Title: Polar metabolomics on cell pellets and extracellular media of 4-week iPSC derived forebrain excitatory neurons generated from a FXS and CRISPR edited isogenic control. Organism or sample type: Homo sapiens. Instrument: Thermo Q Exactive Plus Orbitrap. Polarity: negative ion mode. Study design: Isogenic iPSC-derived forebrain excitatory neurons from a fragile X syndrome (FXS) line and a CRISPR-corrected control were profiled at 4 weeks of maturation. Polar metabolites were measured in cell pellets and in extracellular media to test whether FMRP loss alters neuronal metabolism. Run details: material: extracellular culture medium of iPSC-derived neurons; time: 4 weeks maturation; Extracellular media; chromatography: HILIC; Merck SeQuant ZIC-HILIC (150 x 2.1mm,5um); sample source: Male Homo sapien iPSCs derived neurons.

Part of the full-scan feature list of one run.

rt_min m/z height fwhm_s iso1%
6.46 116.111 3.3e5 9 -
6.46 116.077 2.8e5 9 -
6.48 173.957 3.1e5 72 -
6.48 106.980 2.9e5 61 -
6.48 253.117 1.5e5 4 -
6.48 194.939 9.9e4 10 -
6.50 328.102 1.6e5 13 -
6.53 174.954 1.8e5 74 -
6.53 140.985 1.5e5 37 -
6.55 340.104 8.3e5 14 23
6.55 251.101 5.0e5 9 14
6.55 154.048 1.6e5 13 -
6.55 260.013 1.6e5 9 -
6.55 291.094 1.4e5 7 -
6.57 149.046 9.0e5 6 -
6.57 202.073 8.5e5 7 -
6.57 172.062 8.2e5 7 -
6.57 177.077 8.2e5 7 -
6.57 119.024 8.1e5 7 -
6.57 146.071 7.8e5 7 -
6.57 173.046 7.6e5 7 -
6.57 173.082 7.1e5 6 -
6.57 184.062 7.1e5 4 -
6.57 210.078 6.7e5 7 -
6.57 117.019 6.7e5 6 -
6.57 96.055 6.5e5 6 -
6.57 158.046 6.4e5 7 -
6.57 216.089 6.1e5 7 -
6.57 201.078 6.1e5 7 -
6.57 114.017 5.6e5 14 -
6.57 135.055 5.6e5 7 -
6.57 123.019 5.5e5 4 -
6.57 191.056 5.2e5 10 -
6.57 225.089 5.2e5 4 -
6.57 166.061 5.1e5 4 -
6.57 185.082 5.1e5 7 -
6.57 161.082 4.9e5 7 -
6.57 203.093 4.8e5 7 -
6.57 228.089 4.3e5 3 -
6.57 151.050 3.7e5 9 -
6.57 143.035 3.6e5 6 -
6.57 229.084 2.8e5 4 -
6.57 243.100 2.8e5 5 -
6.57 255.100 2.7e5 8 -
6.57 239.105 2.7e5 4 -
6.57 242.105 2.4e5 3 -
6.57 188.093 2.3e5 10 -
6.57 241.084 2.2e5 9 -
6.57 117.045 2.2e5 7 -
6.57 232.084 2.2e5 7 -
6.57 213.078 2.2e5 7 -
6.57 224.094 2.1e5 5 -
6.57 116.067 2.1e5 11 -
6.57 220.083 2.1e5 3 -
6.57 257.116 2.0e5 4 -
6.57 240.089 1.9e5 4 -
6.57 146.046 1.8e5 6 -
6.57 114.015 1.8e5 11 -
6.57 114.045 1.7e5 11 -
6.57 249.089 1.7e5 4 -
6.57 147.055 1.7e5 7 -
6.57 266.116 1.6e5 4 -
6.57 252.100 1.6e5 4 -
6.57 264.101 1.6e5 4 -
6.57 96.044 1.4e5 6 -
6.57 270.111 1.3e5 4 -
6.57 280.095 1.3e5 4 -
6.57 268.095 1.2e5 4 -
6.57 259.095 1.2e5 7 -
6.57 296.127 1.2e5 4 -
6.57 285.111 1.2e5 4 -
6.57 126.055 1.2e5 42 -
6.57 238.084 1.1e5 4 -
6.57 134.972 1.1e5 17 -
6.57 224.058 1.1e5 4 -
6.57 226.084 1.1e5 7 -
6.57 239.069 1.1e5 4 -
6.57 240.100 1.1e5 6 -
6.57 233.104 1.0e5 4 -
6.57 278.116 1.0e5 4 -
6.57 231.100 1.0e5 7 -
6.57 245.115 1.0e5 7 -
6.57 312.172 9.9e4 38 -
6.57 221.068 9.8e4 3 -
6.58 288.022 2.8e5 10 -
6.60 86.023 8.8e5 7 -
6.60 125.035 8.7e5 6 -
6.60 131.090 8.6e5 50 -
6.60 138.066 8.3e5 6 -
6.60 97.039 8.1e5 6 -
6.60 146.035 7.9e5 6 -
6.60 116.024 7.9e5 7 -
6.60 137.035 7.9e5 6 -
6.60 161.046 7.6e5 6 -
6.60 111.019 7.0e5 6 -
6.60 111.055 6.9e5 7 -
6.60 108.055 5.9e5 7 -
6.60 134.071 5.8e5 6 -
6.60 96.008 4.7e5 4 -
6.60 139.050 4.5e5 6 -
6.60 160.062 4.4e5 6 -
6.60 178.061 4.1e5 7 -
6.60 140.045 3.9e5 6 -
6.60 98.035 3.8e5 4 -
6.60 94.029 3.8e5 9 -
6.60 174.078 3.6e5 6 -
6.60 205.073 3.6e5 7 -
6.60 79.029 3.5e5 4 -
6.60 114.094 3.0e5 4 -
6.60 127.050 2.9e5 9 -
6.60 226.073 2.5e5 7 -
6.60 180.075 2.5e5 17 -
6.60 116.034 2.4e5 6 -
6.60 176.082 2.2e5 7 -
6.60 119.035 2.0e5 6 -
6.60 115.050 2.0e5 9 -
6.60 282.111 1.6e5 7 -
6.60 152.001 1.5e5 27 -
6.60 126.018 1.5e5 7 -
6.60 153.066 1.5e5 6 -
6.60 125.071 1.5e5 6 -
6.60 103.998 1.3e5 43 -
6.60 231.089 1.3e5 5 -
6.60 238.073 1.3e5 7 -
6.60 119.048 1.2e5 6 -
6.60 174.041 1.2e5 6 -
6.60 192.088 1.0e5 6 -
6.60 242.068 9.8e4 6 -
6.62 237.124 8.2e5 38 -
6.62 128.009 7.6e5 10 -
6.62 96.976 3.2e5 72 -
6.62 317.112 2.4e5 12 17
6.62 210.043 1.9e5 11 -
6.62 221.154 1.7e5 42 -
6.62 326.188 1.2e5 33 -
6.62 236.105 1.1e5 26 -
6.62 136.990 1.1e5 28 -
6.63 339.094 1.4e5 11 -
6.65 105.018 7.2e5 8 -
6.65 95.979 4.7e5 100 -
6.65 179.056 4.6e5 16 -
6.65 228.089 4.4e5 3 -
6.65 225.089 3.7e5 3 -
6.65 243.100 2.7e5 3 -
6.65 227.105 2.2e5 4 -
6.65 229.084 2.1e5 3 -
6.65 224.094 2.1e5 3 6
6.65 294.179 2.0e5 22 -
6.65 297.153 1.9e5 47 -
6.65 230.068 1.9e5 4 -
6.65 269.116 1.9e5 9 -
6.65 156.066 1.8e5 20 -
6.65 223.073 1.8e5 8 -
6.65 244.084 1.7e5 3 -
6.65 135.011 1.6e5 20 -
6.65 220.083 1.5e5 4 -
6.65 227.069 1.5e5 3 -
6.65 226.109 1.4e5 7 -
6.65 246.100 1.4e5 8 -
6.65 281.116 1.4e5 4 -
6.65 222.078 1.4e5 4 -
6.65 146.965 1.2e5 18 -
6.65 279.100 1.2e5 4 -
6.65 271.095 1.1e5 9 -
6.65 239.069 1.1e5 3 -
6.65 78.966 1.0e5 6 -
6.65 256.084 1.0e5 3 -
6.65 77.968 1.0e5 16 -
6.65 276.101 1.0e5 3 -
6.65 235.074 9.9e4 3 -
6.65 270.100 9.9e4 4 -
6.67 311.169 4.2e5 82 -
6.67 168.033 4.1e5 16 -
6.67 134.046 3.9e5 26 -
6.67 119.072 2.6e5 10 -
6.67 265.148 2.2e5 41 20
6.67 221.104 2.1e5 54 -
6.67 118.050 1.8e5 21 -
6.67 339.200 1.8e5 75 25
6.67 238.025 1.2e5 11 -
6.69 169.097 4.8e5 28 -
6.69 325.185 4.0e5 83 -
6.69 180.057 2.1e5 10 -
6.69 196.028 1.4e5 16 -
6.69 432.010 1.2e5 13 -
6.69 406.108 1.1e5 14 -
6.69 423.158 1.1e5 14 -
6.69 191.019 1.1e5 16 -
6.69 170.081 9.9e4 14 -
6.72 170.996 4.5e5 33 -
6.72 163.039 3.7e5 11 -
6.72 361.141 1.5e5 9 -
6.72 238.128 1.1e5 33 -
6.72 154.086 1.1e5 16 -
6.74 186.086 7.1e5 14 -
6.74 405.105 4.7e5 14 -
6.74 265.044 4.5e5 13 -
6.74 196.062 4.4e5 27 -
6.74 399.097 4.2e5 11 -
6.74 391.155 3.8e5 14 -
6.74 586.180 3.1e5 10 30
6.74 389.143 2.2e5 11 13
6.74 119.049 2.1e5 11 -
6.74 522.184 1.7e5 10 23
6.74 139.006 1.5e5 18 -
6.74 212.057 1.4e5 17 -
6.74 356.028 1.4e5 13 7
6.74 421.079 1.3e5 14 -
6.74 181.063 1.2e5 10 -
6.74 190.062 1.1e5 6 -
6.74 201.089 1.0e5 6 -
6.76 134.060 1.4e5 17 -
6.76 130.050 1.3e5 80 -
6.76 114.042 1.1e5 6 -
6.76 123.044 1.1e5 36 -
6.76 213.186 9.7e4 19 -
6.77 355.034 2.5e5 11 -
6.79 150.055 1.6e5 17 -
6.79 203.051 1.6e5 14 -
6.79 336.899 1.4e5 13 -
6.79 218.022 1.2e5 19 -
6.79 114.063 1.1e5 6 -
6.79 114.061 1.0e5 6 -
6.81 253.086 2.3e5 13 -
6.81 283.069 1.2e5 13 -
6.83 121.028 5.6e5 41 -
6.83 135.044 4.7e5 33 -
6.83 427.087 9.8e4 17 -
6.88 117.019 3.3e5 6 -
6.88 242.041 2.6e5 22 5
6.88 118.003 2.4e5 6 -
6.88 172.070 1.5e5 17 -
6.88 190.062 1.5e5 10 -
6.88 172.051 1.5e5 17 -
6.88 144.019 1.4e5 11 -
6.88 97.003 1.4e5 16 -
6.88 187.073 1.3e5 17 -
6.88 197.083 1.2e5 10 -
6.88 131.043 1.2e5 13 -
6.88 158.054 1.2e5 19 -
6.88 108.032 1.1e5 17 -
6.88 149.082 1.1e5 6 -
6.88 178.073 1.1e5 16 -
6.88 141.030 1.1e5 19 -
6.88 119.043 1.0e5 10 -
6.88 144.066 1.0e5 26 -
6.88 84.019 9.8e4 6 -
6.91 308.013 1.4e5 10 -
6.91 215.068 1.0e5 10 -
6.95 89.013 3.5e5 14 -
6.95 203.082 3.1e5 13 -
6.95 117.019 2.8e5 4 -
6.95 181.051 1.2e5 11 -
6.95 170.072 1.1e5 17 -
6.95 135.038 1.0e5 11 -
6.98 154.946 8.2e5 73 -
7.00 162.959 2.5e5 19 -
7.00 291.016 9.7e4 16 -
7.03 172.097 7.2e5 19 11
7.03 90.970 1.5e5 33 -
7.05 194.939 1.0e5 19 -
7.07 222.098 1.2e5 11 -
7.07 122.966 9.9e4 17 -
7.10 228.932 1.5e5 15 -
7.10 71.012 1.0e5 17 -
7.12 167.020 3.6e5 11 -
7.12 117.020 3.4e5 6 -
7.12 149.071 1.1e5 7 -
7.13 227.105 1.3e5 7 -
7.15 100.984 1.9e5 84 -
7.15 164.038 1.8e5 11 -
7.15 258.983 1.0e5 9 -
7.17 217.030 1.9e5 14 -
7.17 212.075 1.3e5 37 -
7.19 78.918 8.1e5 13 -
7.19 215.032 5.8e5 14 -
7.19 245.115 1.3e5 13 -
7.19 257.819 1.2e5 5 -
7.19 271.132 1.0e5 10 -
7.20 255.822 1.1e5 5 -
7.22 254.882 2.7e5 7 -
7.22 252.884 2.6e5 9 -
7.22 73.016 1.6e5 11 -
7.22 72.992 1.3e5 11 -
7.22 100.998 1.2e5 7 -
7.24 80.916 9.1e5 11 -
7.24 108.056 6.1e5 20 -
7.24 200.094 5.4e5 20 -
7.24 174.078 4.8e5 37 -
7.24 191.093 4.6e5 20 -
7.24 165.077 4.3e5 17 -
7.24 146.054 3.9e5 19 -
7.24 134.046 3.5e5 16 -
7.24 172.070 2.3e5 20 -
7.24 197.083 2.3e5 19 -
7.24 141.066 2.0e5 17 -
7.24 178.073 1.9e5 14 -
7.24 135.038 1.9e5 10 -
7.24 182.056 1.8e5 37 -
7.24 138.874 1.7e5 10 -
7.24 125.071 1.7e5 11 -
7.24 84.019 1.6e5 6 -
7.24 187.098 1.6e5 39 -
7.24 214.110 1.6e5 17 -
7.24 163.070 1.5e5 9 -
7.24 149.071 1.4e5 9 -
7.24 164.057 1.4e5 11 -
7.24 108.032 1.3e5 11 -
7.24 250.085 1.3e5 6 -
7.24 238.085 1.3e5 20 -
7.24 279.100 1.3e5 6 -
7.24 206.068 1.3e5 17 -
7.24 248.079 1.2e5 7 -
7.24 273.111 1.2e5 34 -
7.24 126.055 1.1e5 32 -
7.24 168.077 1.1e5 10 -
7.24 235.084 1.0e5 10 -
7.24 129.030 9.9e4 7 -
7.24 236.094 9.9e4 9 -
7.24 283.095 9.8e4 30 -
7.27 119.060 4.3e5 20 -
7.27 328.169 2.7e5 6 13
7.27 136.876 2.2e5 9 -
7.27 124.039 1.9e5 94 -
7.27 153.066 1.4e5 17 -
7.27 329.153 1.4e5 6 9
7.27 236.105 1.1e5 7 -
7.27 208.063 1.1e5 13 -
7.29 146.035 9.0e5 19 -
7.29 165.837 4.7e5 19 -
7.29 253.085 3.3e5 10 5
7.29 149.035 2.7e5 22 -
7.29 220.084 2.0e5 13 -
7.29 239.004 1.8e5 5 -
7.29 169.833 1.5e5 11 -
7.29 170.832 1.4e5 10 -
7.29 260.998 2.1e5 7 -
7.31 116.024 8.7e5 14 -
7.31 173.083 8.7e5 19 -
7.31 146.071 8.1e5 20 -
7.31 184.062 7.6e5 19 -
7.31 204.089 7.4e5 130 -
7.31 201.078 7.0e5 14 -
7.31 190.073 6.9e5 39 -
7.31 228.089 6.6e5 13 -
7.31 166.061 6.5e5 14 -
7.31 213.089 6.4e5 27 -
7.31 164.046 6.4e5 14 -
7.31 210.078 6.3e5 20 -
7.31 158.046 6.2e5 20 -
7.31 117.020 6.0e5 13 -
7.31 185.083 6.0e5 19 -
7.31 183.067 5.8e5 26 -
7.31 134.071 5.7e5 19 -
7.31 96.055 5.2e5 20 -
7.31 174.067 5.2e5 19 -
7.31 230.104 5.1e5 20 -
7.31 203.093 5.1e5 19 -
7.31 212.094 5.0e5 26 -
7.31 155.035 5.0e5 13 -
7.31 89.013 4.9e5 14 -
7.31 156.056 4.7e5 14 -
7.31 312.909 4.7e5 7 22
7.31 193.073 4.6e5 17 -
7.31 200.057 4.6e5 20 -
7.31 199.062 4.4e5 14 -
7.31 108.038 4.3e5 19 -
7.31 151.062 4.3e5 13 -
7.31 159.030 4.3e5 17 -
7.31 158.035 4.1e5 19 -
7.31 243.100 4.1e5 13 4
7.31 163.839 4.1e5 22 -
7.31 255.100 4.0e5 13 -
7.31 164.082 4.0e5 20 -
7.31 142.040 3.9e5 13 -
7.31 226.073 3.9e5 10 -
7.31 239.105 3.8e5 11 -
7.31 143.035 3.6e5 14 -
7.31 118.004 3.5e5 11 -
7.31 241.084 3.5e5 22 -
7.31 158.071 3.4e5 39 -
7.31 242.105 3.4e5 13 -
7.31 162.030 3.4e5 13 -
7.31 185.046 3.3e5 37 -
7.31 188.093 3.3e5 26 -
7.31 258.921 3.3e5 5 -
7.31 115.029 3.1e5 13 -
7.31 172.051 3.1e5 14 -
7.31 240.089 3.1e5 10 -
7.31 224.094 3.0e5 10 -
7.31 176.082 3.0e5 20 -
7.31 170.046 2.9e5 13 -
7.31 246.100 2.9e5 6 -
7.31 117.045 2.8e5 13 -
7.31 217.073 2.8e5 20 -
7.31 219.088 2.8e5 19 -
7.31 190.062 2.6e5 19 -
7.31 144.019 2.6e5 14 -
7.31 180.077 2.5e5 13 -
7.31 97.003 2.5e5 11 -
